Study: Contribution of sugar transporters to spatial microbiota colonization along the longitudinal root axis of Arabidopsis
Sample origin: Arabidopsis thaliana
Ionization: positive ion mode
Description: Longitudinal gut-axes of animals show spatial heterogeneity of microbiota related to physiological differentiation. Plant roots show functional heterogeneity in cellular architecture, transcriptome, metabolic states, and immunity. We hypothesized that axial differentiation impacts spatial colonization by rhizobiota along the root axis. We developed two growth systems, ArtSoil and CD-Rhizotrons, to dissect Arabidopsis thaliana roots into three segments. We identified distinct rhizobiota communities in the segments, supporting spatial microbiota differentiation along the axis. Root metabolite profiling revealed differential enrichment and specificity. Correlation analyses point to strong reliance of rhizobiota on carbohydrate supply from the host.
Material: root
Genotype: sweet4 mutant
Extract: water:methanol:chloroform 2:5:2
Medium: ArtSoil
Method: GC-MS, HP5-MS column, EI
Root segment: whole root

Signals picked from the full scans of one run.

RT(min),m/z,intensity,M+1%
12.92,277.2,4.0e4,23
12.96,97.1,2.2e4,-
13.02,100.1,5.5e4,-
13.04,204.1,1.2e5,21
13.04,217.1,1.2e5,21
13.04,73.1,1.1e5,10
13.04,333.2,3.2e4,32
13.04,191.1,2.3e4,18
13.04,129.0,2.0e4,-
13.04,189.1,1.9e4,23
13.26,217.1,2.4e5,-
13.26,73.1,1.9e5,11
13.26,205.1,1.3e5,21
13.26,319.1,1.1e5,30
13.26,103.1,8.6e4,12
13.26,218.1,6.8e4,-
13.26,227.1,5.0e4,27
13.26,203.1,4.8e4,-
13.26,117.0,3.8e4,-
13.26,219.1,2.6e4,19
13.26,317.2,2.6e4,-
13.26,191.1,2.3e4,17
13.26,133.0,2.3e4,-
13.26,277.1,2.1e4,-
13.26,332.1,2.0e4,35
13.26,307.2,7.2e4,29
13.26,129.1,6.9e4,-
13.26,204.1,5.1e4,-
13.26,189.1,5.0e4,24
13.26,156.1,3.7e4,-
13.26,243.1,1.8e4,28
13.26,130.0,2.5e4,-
13.27,155.1,1.5e5,-
13.27,128.0,9.5e4,-
13.27,101.0,3.7e4,-
13.27,127.0,2.5e4,-
13.27,186.1,1.6e5,14
13.27,171.0,5.6e4,16
13.27,146.1,4.6e4,-
13.27,77.0,2.3e4,-
13.27,102.0,1.9e4,-
13.42,117.1,2.3e4,15
13.52,217.1,5.1e4,-
13.52,333.1,2.8e4,-
13.52,292.1,2.4e4,-
13.52,205.1,4.4e4,22
13.52,103.0,2.1e4,13
13.53,299.1,5.2e4,25
13.53,357.1,5.0e4,28
13.56,156.1,8.4e5,15
13.56,155.1,3.5e5,-
13.56,245.1,2.8e5,22
13.56,203.1,1.1e5,-
13.56,128.1,6.5e4,-
13.56,131.0,6.5e4,-
13.56,145.1,4.1e4,-
13.56,126.1,3.3e4,-
13.56,100.0,3.1e4,-
13.56,114.1,3.1e4,-
13.56,204.1,2.9e4,-
13.56,139.0,2.9e4,-
13.56,230.1,2.6e4,-
13.56,116.0,2.4e4,-
13.56,130.1,2.2e4,-
13.56,142.1,2.2e4,-
13.56,115.0,2.1e4,-
13.56,188.1,1.9e4,-
13.56,132.0,1.8e4,-
13.56,73.1,3.7e5,12
13.56,347.2,7.6e4,31
13.56,229.1,4.8e4,-
13.56,227.1,3.2e4,-
13.56,362.2,2.5e4,33
13.56,301.1,2.5e4,32
13.56,273.1,2.4e4,27
13.57,147.1,2.7e5,17
13.57,133.0,3.5e4,-
13.57,129.0,2.6e4,-
13.57,257.1,3.0e4,-
13.57,232.1,6.4e4,26
13.58,217.1,5.6e5,26
13.58,450.2,5.4e4,40
13.58,305.1,3.4e4,29
13.58,191.1,3.3e4,21
13.69,295.1,3.2e4,23
13.85,334.2,3.3e4,28
13.85,128.1,1.8e4,-
13.87,204.1,3.0e4,22
13.97,204.1,4.2e4,23
13.97,191.1,2.2e4,18
14.01,73.1,1.5e5,10
14.01,149.0,3.2e4,12
14.01,257.0,2.6e4,22
14.01,183.0,2.4e4,-
14.01,305.1,2.4e4,30
14.01,133.0,2.0e4,-
14.01,273.1,3.1e5,23
14.01,347.1,7.8e4,30
14.01,375.1,7.2e4,31
14.01,363.2,6.9e4,33
14.01,211.0,3.9e4,17
14.01,465.2,3.4e4,37
14.08,258.2,2.4e4,23
14.10,217.1,2.2e4,-
14.29,73.1,1.4e5,10
14.29,173.0,7.8e4,14
14.29,157.0,5.8e4,15
14.29,316.1,5.1e4,25
14.29,290.1,3.9e4,28
14.29,129.0,2.1e4,-
14.29,133.0,2.1e4,-
14.40,245.1,6.1e4,-
14.44,129.0,2.5e4,-
14.44,228.1,5.2e4,20
14.44,213.1,2.2e4,23
14.51,173.1,2.2e4,18
14.53,217.1,2.2e5,20
14.53,307.2,1.6e5,29
14.53,103.0,1.6e5,10
14.53,73.1,1.6e5,10
14.53,277.1,3.3e4,29
14.53,133.0,2.7e4,-
14.53,189.1,2.3e4,-
14.53,205.1,2.2e4,25
14.54,364.2,2.2e4,31
14.59,205.1,5.1e4,23
14.59,275.1,3.0e4,31
14.59,292.1,2.3e4,32
14.59,247.1,1.9e4,25
14.59,219.1,2.8e4,-
14.59,129.0,2.2e4,-
14.59,319.1,2.0e4,33
14.59,157.0,2.0e4,-
14.59,204.1,2.0e4,-
14.59,117.0,1.9e4,-
14.60,73.1,3.3e5,10
14.60,188.1,1.2e5,-
14.60,187.1,9.0e4,-
14.60,189.1,7.6e4,-
14.60,100.0,6.2e4,-
14.60,201.1,5.0e4,-
14.60,261.1,4.6e4,-
14.60,146.1,3.4e4,-
14.60,133.0,2.8e4,-
14.60,131.0,2.4e4,-
14.60,130.1,2.2e4,-
14.60,190.1,2.2e4,-
14.60,262.1,2.0e4,-
14.60,331.2,3.5e5,30
14.60,431.2,1.0e5,40
14.60,446.2,9.2e4,39
14.60,243.1,7.7e4,25
14.60,316.1,3.9e4,-
14.60,171.1,3.3e4,-
14.60,357.1,3.2e4,39
14.60,173.1,3.1e4,-
14.60,356.2,2.4e4,-
14.60,330.1,2.4e4,-
14.60,172.1,2.0e4,-
14.60,258.1,2.0e4,-
14.60,174.0,1.8e4,-
14.61,217.1,1.7e5,21
14.61,307.1,1.3e5,29
14.61,103.1,1.1e5,10
14.61,277.1,2.5e4,-
14.64,518.3,2.6e4,49
14.68,191.1,4.8e4,-
14.70,204.1,4.8e5,-
14.75,73.1,1.4e6,9
14.75,147.1,1.3e6,16
14.75,103.1,3.6e5,11
14.75,89.0,7.9e4,10
14.75,130.1,6.1e4,-
14.75,190.1,5.4e4,-
14.75,163.0,5.1e4,16
14.75,221.1,5.1e4,25
14.75,143.0,4.1e4,-
14.75,100.0,3.5e4,-
14.75,101.0,3.4e4,-
14.75,246.1,3.2e4,-
14.75,203.1,2.8e4,-
14.75,173.1,2.6e4,-
14.75,210.1,2.6e4,18
14.75,175.0,2.5e4,-
14.75,114.0,2.5e4,-
14.75,215.1,1.9e4,-
14.75,319.2,3.3e6,31
14.75,205.1,2.2e6,20
14.75,160.1,1.1e6,18
14.75,217.1,8.8e5,23
14.75,157.1,3.4e5,18
14.75,229.1,3.0e5,28
14.75,129.1,2.9e5,-
14.75,117.0,2.5e5,10
14.75,189.1,2.2e5,-
14.75,133.0,1.9e5,14
14.75,307.1,1.4e5,28
14.75,291.1,1.3e5,32
14.75,191.1,1.2e5,19
14.75,231.1,1.2e5,-
14.75,305.1,1.0e5,-
14.75,364.2,1.0e5,-
14.75,277.1,1.0e5,-
14.75,274.1,8.0e4,-
14.75,262.1,7.7e4,25
14.75,131.0,6.8e4,-
14.75,233.1,6.6e4,-
14.75,216.1,6.4e4,-
14.75,365.2,5.0e4,-
14.75,201.1,4.9e4,-
14.75,234.1,4.5e4,-
14.75,306.1,4.2e4,-
14.75,300.1,3.9e4,26
14.75,232.1,3.7e4,-
14.75,278.1,3.6e4,-
14.75,244.1,3.5e4,-
14.75,374.2,3.5e4,32
14.75,177.1,3.4e4,19
14.75,269.1,3.1e4,-
14.75,376.2,3.1e4,33
14.75,275.1,2.6e4,-
14.75,343.1,2.5e4,-
14.75,102.1,2.4e4,-
14.75,466.3,2.3e4,34
14.75,186.1,2.3e4,-
14.75,366.2,2.2e4,33
14.75,145.0,2.1e4,-
14.75,276.1,2.1e4,-
14.75,172.1,2.1e4,-
14.75,142.1,2.0e4,-
14.75,243.1,1.8e4,-
14.80,174.1,2.0e4,-
14.91,73.1,3.7e5,9
14.91,103.1,1.3e5,10
14.91,117.0,5.3e4,13
14.91,89.0,2.6e4,9
14.91,131.0,2.1e4,-
14.91,305.1,1.9e4,-
14.91,319.2,6.2e5,30
14.91,205.1,4.3e5,20
14.91,147.1,3.4e5,16
14.91,160.1,1.9e5,20
14.91,217.1,1.6e5,22
14.91,157.1,7.4e4,16
14.91,129.0,6.9e4,-
14.91,133.0,5.9e4,18
14.91,229.1,5.8e4,-
14.91,189.0,4.4e4,-
14.91,204.1,4.4e4,-
14.91,233.1,3.0e4,-
14.91,307.1,2.8e4,34
14.91,277.1,2.3e4,-
14.91,191.1,2.2e4,18
14.91,291.1,2.2e4,33
15.07,374.1,2.5e4,34
15.17,217.1,2.2e4,25
15.33,73.1,6.9e4,11
15.34,204.1,1.3e5,23
15.34,191.1,6.7e4,18
15.34,217.1,6.2e4,26
15.44,293.2,4.3e4,27
15.55,73.1,9.2e4,-
15.55,292.1,8.3e4,29
15.55,217.1,6.2e4,20
15.55,319.2,5.1e4,32
15.55,205.1,4.6e4,22
15.55,305.1,3.7e4,33
15.55,333.1,3.2e4,33
15.55,103.0,2.1e4,13
15.63,75.0,2.2e5,8
15.63,131.0,8.5e4,-
15.63,116.1,2.9e4,-
15.63,97.1,2.4e4,-
15.63,185.1,2.3e4,18
15.64,313.3,7.1e5,25
15.64,117.0,5.2e5,10
15.64,73.1,3.1e5,11
15.64,132.0,2.9e5,-
15.64,129.0,2.2e5,14
15.64,145.1,1.8e5,15
15.64,328.3,7.0e4,27
15.64,201.1,6.5e4,17
15.64,133.0,6.0e4,-
15.64,285.2,4.1e4,23
15.64,269.2,4.1e4,23
15.64,69.1,3.9e4,-
15.64,83.1,2.7e4,-
15.64,95.1,2.4e4,-
15.64,243.1,2.3e4,26
15.64,187.1,2.3e4,-
15.64,159.1,2.0e4,20
15.64,98.1,2.0e4,-
15.64,81.1,2.0e4,-
15.64,143.0,2.0e4,-
15.64,361.2,2.4e4,32
15.94,259.1,4.7e4,23
15.94,189.1,2.8e4,20
16.00,159.0,5.5e4,16
16.00,243.1,4.3e4,22
16.00,258.1,1.6e5,22
16.05,218.1,5.1e4,-
16.09,322.1,2.9e4,31
16.09,205.1,5.4e4,-
16.09,103.1,4.4e4,12
16.09,207.1,2.2e4,19
16.10,319.1,3.7e4,31
16.10,219.1,2.0e4,-
16.10,117.0,1.9e4,-
16.10,217.1,1.8e5,-
16.10,73.1,1.7e5,10
16.11,204.1,6.5e4,-
16.11,129.0,3.1e4,-
16.11,271.1,2.8e4,23
16.11,169.0,2.7e4,16
16.11,243.1,2.4e4,23
16.11,191.1,2.2e4,17
16.11,361.2,1.3e5,33
16.24,305.1,1.3e5,30
16.24,217.1,1.2e5,20
16.24,73.1,8.5e4,10
16.24,318.1,7.2e4,-
16.24,191.1,6.1e4,19
16.24,319.1,3.4e4,-
16.24,265.1,3.0e4,26
16.24,204.1,2.6e4,-
16.26,221.1,2.0e4,23
16.26,355.1,3.7e4,35
16.26,281.0,1.9e4,-
16.27,232.1,2.0e4,-
16.44,319.2,3.2e4,29
16.97,333.1,3.4e4,30
16.99,357.2,2.7e4,32
17.05,132.1,3.5e5,-
17.05,73.1,3.2e5,11
17.05,75.0,2.3e5,8
17.05,133.0,8.3e4,-
17.05,97.1,3.3e4,-
17.05,95.1,2.8e4,-
17.05,159.1,2.7e4,16
17.05,143.0,2.3e4,-
17.05,71.1,1.9e4,-
17.06,341.3,8.3e5,28
17.06,117.0,6.0e5,10
17.06,129.0,2.5e5,14
17.06,145.1,2.5e5,14
17.06,356.3,1.1e5,30
17.06,131.0,9.2e4,-
17.06,201.1,9.1e4,21
17.06,313.2,5.4e4,26
17.06,69.1,5.0e4,-
17.06,297.3,4.6e4,25
17.06,116.1,3.3e4,-
17.06,83.1,3.2e4,-
17.06,185.1,3.1e4,17
17.06,257.2,3.1e4,24
17.06,187.1,3.0e4,-
17.06,98.1,2.5e4,-
17.06,81.1,2.4e4,-
17.06,134.0,2.2e4,-
17.06,111.1,1.9e4,-
17.06,67.1,1.9e4,-
17.10,299.1,5.8e4,26
17.10,227.0,5.1e4,20
17.10,315.1,3.6e4,27
17.10,211.0,3.1e4,16
17.10,243.1,2.8e4,-
17.10,191.1,2.0e4,18
17.12,242.1,5.3e4,-
17.12,156.0,3.1e4,21
17.12,128.1,2.3e4,-
17.12,414.2,1.7e5,34
17.12,325.1,2.3e4,33
17.12,183.1,2.2e4,-
17.20,333.1,3.6e4,36
17.29,221.1,2.8e4,23
17.29,281.0,2.2e4,29
17.29,355.1,3.7e4,35
17.29,429.1,3.5e4,-
17.39,218.1,2.4e4,21
17.92,73.1,5.9e4,10
17.92,387.1,4.1e4,36
17.92,217.1,1.9e4,-
17.92,247.1,1.9e4,22
17.92,299.1,5.3e4,25
18.24,73.1,6.1e4,10
18.24,221.1,4.6e4,26
18.24,281.0,4.4e4,29
18.24,355.1,4.4e4,35
18.24,429.1,4.0e4,46
18.24,207.0,2.4e4,20
18.24,503.2,2.0e4,52
18.25,217.1,1.9e4,25
18.56,318.1,3.1e4,33
18.56,315.1,2.2e4,25
18.56,299.1,1.9e4,25
19.01,204.1,8.4e4,21
19.04,217.1,2.8e4,25
19.13,355.1,9.3e4,37
19.13,221.1,6.9e4,24
19.13,73.1,6.4e4,10
